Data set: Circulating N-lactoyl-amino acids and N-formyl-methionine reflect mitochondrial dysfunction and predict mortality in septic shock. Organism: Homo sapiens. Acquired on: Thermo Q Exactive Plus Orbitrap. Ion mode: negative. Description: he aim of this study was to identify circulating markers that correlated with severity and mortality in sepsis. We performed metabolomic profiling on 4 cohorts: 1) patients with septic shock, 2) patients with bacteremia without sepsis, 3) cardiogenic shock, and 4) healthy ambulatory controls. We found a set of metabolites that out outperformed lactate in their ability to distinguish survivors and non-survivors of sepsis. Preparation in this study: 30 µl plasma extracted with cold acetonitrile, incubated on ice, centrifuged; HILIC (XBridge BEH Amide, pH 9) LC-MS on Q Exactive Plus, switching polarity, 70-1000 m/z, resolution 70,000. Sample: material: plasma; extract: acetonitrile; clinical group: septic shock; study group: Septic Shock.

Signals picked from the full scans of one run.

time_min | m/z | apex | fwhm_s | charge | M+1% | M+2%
7.08 | 103.004 | 6.8e4 | 101 | - | - | -
7.08 | 191.056 | 6.1e4 | 115 | - | - | -
7.08 | 147.041 | 5.7e4 | 62 | - | - | -
7.10 | 320.062 | 2.7e5 | 6 | - | - | -
7.10 | 204.971 | 1.6e5 | 122 | - | - | -
7.10 | 120.012 | 1.5e5 | 16 | - | - | -
7.10 | 145.062 | 1.4e5 | 92 | - | - | -
7.10 | 302.052 | 9.5e4 | 6 | - | - | -
7.10 | 240.001 | 7.0e4 | 45 | - | - | -
7.10 | 177.041 | 6.6e4 | 150 | - | - | -
7.12 | 149.046 | 2.6e5 | 104 | - | - | -
7.12 | 200.945 | 1.4e5 | 63 | - | - | -
7.12 | 503.162 | 6.2e4 | 8 | - | - | -
7.14 | 418.111 | 7.2e4 | 9 | - | - | -
7.16 | 231.135 | 6.9e4 | 5 | - | - | -
7.20 | 722.708 | 2.1e5 | 11 | 2 | 77 | -
7.20 | 221.060 | 1.1e5 | 20 | - | - | -
7.20 | 700.713 | 6.2e4 | 8 | 2 | 56 | -
7.23 | 203.104 | 2.4e5 | 6 | - | - | -
7.29 | 411.043 | 8.4e4 | 96 | - | - | -
7.29 | 141.012 | 6.9e4 | 38 | - | - | -
7.31 | 294.029 | 6.8e4 | 9 | - | - | -
7.33 | 160.025 | 1.0e5 | 80 | - | - | -
7.35 | 172.958 | 8.9e5 | 19 | - | - | -
7.37 | 114.980 | 6.8e4 | 276 | - | - | -
7.40 | 141.013 | 6.6e4 | 10 | - | - | -
7.46 | 183.016 | 8.0e4 | 109 | - | - | -
7.50 | 155.002 | 1.1e6 | 15 | - | - | -
7.52 | 167.021 | 3.4e5 | 81 | 1 | 6 | -
7.52 | 154.062 | 1.9e5 | 90 | - | - | -
7.54 | 201.136 | 6.6e5 | 10 | 1 | 9 | -
7.54 | 223.118 | 6.7e4 | 10 | - | - | -
7.59 | 283.139 | 6.9e4 | 11 | - | - | -
7.61 | 246.981 | 2.1e5 | 278 | - | - | -
7.63 | 665.215 | 6.2e4 | 8 | - | - | -
7.73 | 328.985 | 8.0e4 | 77 | - | - | -
7.76 | 96.960 | 6.6e5 | 108 | - | - | -
7.76 | 220.945 | 9.8e4 | 119 | - | - | -
7.78 | 155.002 | 1.2e6 | 21 | - | - | -
7.78 | 191.013 | 7.2e4 | 42 | - | - | -
7.78 | 216.919 | 7.0e4 | 109 | - | - | -
7.80 | 380.935 | 8.4e4 | 51 | - | - | -
7.80 | 200.955 | 8.1e4 | 126 | - | - | -
7.84 | 118.952 | 6.7e4 | 219 | - | - | -
7.84 | 314.906 | 6.4e4 | 100 | - | - | -
7.86 | 364.961 | 1.1e5 | 67 | - | - | -
7.93 | 181.010 | 4.5e5 | 318 | - | - | -
7.93 | 262.955 | 1.0e5 | 277 | - | - | -
7.93 | 276.950 | 6.0e4 | 254 | - | - | -
7.95 | 282.958 | 2.3e5 | 308 | - | - | -
7.95 | 298.932 | 1.9e5 | 284 | - | - | -
7.97 | 260.976 | 2.9e5 | 321 | - | - | -
7.97 | 98.949 | 7.2e4 | 99 | - | - | -
8.08 | 271.082 | 1.1e5 | 16 | - | - | -
8.08 | 277.090 | 7.9e4 | 15 | - | - | -
8.08 | 375.067 | 7.7e4 | 15 | - | - | -
8.08 | 337.111 | 6.2e4 | 18 | - | - | -
8.10 | 255.108 | 3.2e5 | 15 | 1 | 11 | -
8.10 | 293.063 | 1.5e5 | 18 | - | - | -
8.10 | 195.086 | 1.1e5 | 15 | - | - | -
8.10 | 82.954 | 5.8e4 | 105 | - | - | -
8.12 | 74.025 | 7.7e4 | 19 | - | - | -
8.14 | 131.083 | 6.1e5 | 21 | 1 | 7 | -
8.14 | 107.046 | 9.1e4 | 95 | - | - | -
8.16 | 151.026 | 1.8e5 | 72 | - | - | -
8.18 | 319.064 | 3.0e5 | 16 | 1 | 10 | 6
8.18 | 159.114 | 1.5e5 | 11 | - | - | -
8.18 | 265.057 | 1.4e5 | 19 | - | - | -
8.20 | 227.102 | 2.1e5 | 23 | - | - | -
8.22 | 182.032 | 3.3e5 | 121 | - | - | -
8.22 | 185.091 | 7.8e4 | 19 | - | - | -
8.22 | 313.186 | 7.2e4 | 14 | - | - | -
8.22 | 347.060 | 6.0e4 | 19 | - | - | -
8.35 | 155.002 | 1.3e6 | 47 | - | - | -
8.35 | 91.030 | 2.2e5 | 79 | - | - | -
8.35 | 216.929 | 2.0e5 | 290 | - | - | -
8.37 | 78.959 | 7.5e5 | 252 | - | - | -
8.39 | 198.918 | 5.7e4 | 287 | - | - | -
8.50 | 176.936 | 7.1e4 | 292 | - | - | -
8.50 | 336.888 | 6.0e4 | 90 | - | - | -
8.65 | 116.929 | 7.9e5 | 95 | - | - | -
8.65 | 191.011 | 8.2e4 | 67 | - | - | -
8.67 | 74.025 | 7.6e4 | 32 | - | - | -
8.71 | 194.947 | 1.5e5 | 303 | - | - | -
8.75 | 155.002 | 1.3e6 | 16 | - | - | -
8.75 | 111.009 | 7.2e5 | 91 | - | - | -
8.81 | 323.146 | 1.2e5 | 24 | 1 | 14 | -
8.81 | 583.913 | 7.1e4 | 70 | - | - | -
8.81 | 465.991 | 6.0e4 | 65 | - | - | -
8.86 | 293.088 | 7.0e4 | 65 | - | - | -
8.88 | 191.011 | 9.0e4 | 35 | - | - | -
8.88 | 74.025 | 6.8e4 | 13 | - | - | -
8.96 | 135.030 | 1.2e6 | 6 | - | - | -
8.96 | 111.009 | 6.5e5 | 24 | - | - | -
8.96 | 190.036 | 4.5e5 | 88 | - | - | -
8.96 | 346.000 | 4.3e5 | 58 | - | - | -
8.96 | 463.954 | 2.2e5 | 69 | 1 | 14 | -
8.96 | 343.004 | 1.5e5 | 64 | - | - | -
8.96 | 344.013 | 1.1e5 | 49 | - | - | -
8.96 | 344.023 | 5.5e4 | 67 | - | - | -
9.00 | 88.988 | 4.6e5 | 77 | - | - | -
9.03 | 292.087 | 4.1e5 | 62 | - | - | -
9.03 | 74.025 | 6.6e4 | 9 | - | - | -
9.07 | 485.936 | 9.4e4 | 66 | - | - | -
9.09 | 135.030 | 1.1e6 | 6 | - | - | -
9.09 | 343.978 | 1.4e5 | 46 | - | - | -
9.11 | 143.916 | 1.4e5 | 142 | - | - | -
9.11 | 112.040 | 1.1e5 | 226 | - | - | -
9.15 | 342.000 | 1.4e6 | 61 | - | - | -
9.15 | 294.994 | 1.6e5 | 61 | - | - | -
9.15 | 485.199 | 1.2e5 | 18 | 1 | 19 | -
9.15 | 300.005 | 8.2e4 | 53 | - | - | -
9.15 | 710.979 | 6.2e4 | 39 | - | - | -
9.15 | 561.931 | 5.6e4 | 67 | - | - | -
9.19 | 508.001 | 8.2e4 | 66 | - | - | -
9.19 | 238.870 | 6.8e4 | 254 | - | - | -
9.24 | 425.998 | 2.3e5 | 66 | - | - | -
9.24 | 461.965 | 1.0e5 | 66 | - | - | -
9.24 | 688.997 | 6.8e4 | 34 | - | - | -
9.24 | 190.018 | 5.2e4 | 102 | - | - | -
9.26 | 200.986 | 2.2e5 | 132 | 1 | 10 | -
9.26 | 191.012 | 8.1e4 | 67 | - | - | -
9.34 | 155.002 | 1.3e6 | 5 | - | - | -
9.34 | 74.025 | 8.1e4 | 52 | - | - | -
9.34 | 237.871 | 6.9e4 | 273 | - | - | -
9.36 | 111.009 | 5.7e5 | 61 | - | - | -
9.36 | 240.871 | 1.1e5 | 255 | - | - | -
9.38 | 91.030 | 2.3e5 | 93 | - | - | -
9.41 | 135.030 | 1.2e6 | 5 | - | - | -
9.41 | 234.872 | 6.4e4 | 225 | - | - | -
9.58 | 165.019 | 5.7e4 | 364 | - | - | -
9.60 | 135.030 | 1.1e6 | 19 | - | - | -
9.64 | 116.929 | 8.8e5 | 61 | - | - | -
9.66 | 174.947 | 6.5e5 | 279 | - | - | -
9.88 | 191.013 | 5.4e4 | 13 | - | - | -
9.90 | 135.030 | 1.0e6 | 38 | - | - | -
9.99 | 116.929 | 9.3e5 | 9 | - | - | -
9.99 | 178.973 | 6.5e5 | 267 | - | - | -
9.99 | 74.025 | 5.7e4 | 5 | - | - | -
10.07 | 74.025 | 6.8e4 | 77 | - | - | -
10.07 | 278.932 | 6.0e4 | 212 | - | - | -
10.38 | 122.025 | 6.1e4 | 44 | - | - | -
10.42 | 263.013 | 9.4e4 | 332 | - | - | -
10.61 | 91.030 | 1.8e5 | 17 | - | - | -
11.03 | 91.030 | 1.7e5 | 8 | - | - | -
11.05 | 116.929 | 1.2e6 | 57 | - | - | -
11.09 | 122.025 | 5.8e4 | 10 | - | - | -
11.16 | 223.020 | 1.7e5 | 334 | - | - | -
11.20 | 91.030 | 1.7e5 | 14 | - | - | -
11.22 | 116.929 | 1.3e6 | 10 | - | - | -
11.31 | 78.959 | 5.3e5 | 23 | - | - | -
11.33 | 135.030 | 6.5e5 | 22 | - | - | -
11.42 | 91.030 | 1.5e5 | 24 | - | - | -
11.44 | 78.959 | 5.0e5 | 16 | - | - | -
11.55 | 252.925 | 2.1e5 | 125 | - | - | -
11.62 | 74.025 | 7.2e4 | 33 | - | - | -
11.64 | 116.929 | 1.3e6 | 34 | - | - | -
11.66 | 256.950 | 6.8e4 | 284 | - | - | -
11.73 | 178.973 | 5.7e5 | 87 | - | - | -
11.79 | 234.914 | 1.2e5 | 258 | - | - | -
11.83 | 246.950 | 7.2e4 | 256 | - | - | -
11.86 | 116.929 | 1.3e6 | 17 | - | - | -
11.86 | 91.030 | 1.4e5 | 9 | - | - | -
11.88 | 135.030 | 5.4e5 | 8 | - | - | -
11.90 | 350.861 | 5.9e4 | 115 | - | - | -
11.92 | 273.883 | 6.9e4 | 118 | - | - | -
11.94 | 135.030 | 5.2e5 | 5 | - | - | -
12.03 | 135.030 | 4.8e5 | 5 | - | - | -
12.05 | 312.891 | 6.1e4 | 118 | - | - | -
12.05 | 330.902 | 5.4e4 | 123 | - | - | -
12.12 | 78.959 | 4.3e5 | 5 | - | - | -
12.32 | 91.030 | 1.3e5 | 20 | - | - | -
12.34 | 119.035 | 6.1e5 | 53 | - | - | -
12.60 | 135.030 | 4.3e5 | 16 | - | - | -
12.60 | 91.030 | 1.2e5 | 15 | - | - | -
12.73 | 135.030 | 4.4e5 | 8 | - | - | -
12.84 | 91.030 | 1.1e5 | 7 | - | - | -
12.86 | 135.030 | 3.9e5 | 12 | - | - | -
12.91 | 173.958 | 4.4e5 | 210 | - | - | -
13.00 | 91.030 | 1.1e5 | 9 | - | - | -
13.02 | 89.025 | 9.2e5 | 13 | - | - | -
13.04 | 135.030 | 3.6e5 | 9 | - | - | -
13.13 | 119.035 | 5.9e5 | 46 | - | - | -
13.13 | 305.023 | 7.4e4 | 310 | - | - | -
13.22 | 89.025 | 8.6e5 | 7 | - | - | -
13.22 | 91.030 | 1.1e5 | 7 | - | - | -
13.44 | 91.030 | 1.2e5 | 17 | - | - | -
13.55 | 116.929 | 7.4e5 | 20 | - | - | -
13.61 | 91.030 | 1.3e5 | 8 | - | - | -
13.64 | 173.957 | 5.4e5 | 41 | - | - | -
13.72 | 116.929 | 7.7e5 | 5 | - | - | -
13.72 | 173.957 | 5.4e5 | 5 | - | - | -
13.72 | 273.891 | 1.3e5 | 128 | - | - | -
13.77 | 135.030 | 3.3e5 | 8 | - | - | -
13.90 | 173.958 | 6.4e5 | 11 | - | - | -
14.05 | 91.030 | 1.4e5 | 22 | - | - | -
14.12 | 116.929 | 8.9e5 | 24 | - | - | -
14.12 | 173.958 | 6.9e5 | 13 | - | - | -
14.12 | 293.176 | 4.3e5 | 9 | 1 | 19 | -
14.12 | 74.025 | 7.1e4 | 148 | - | - | -
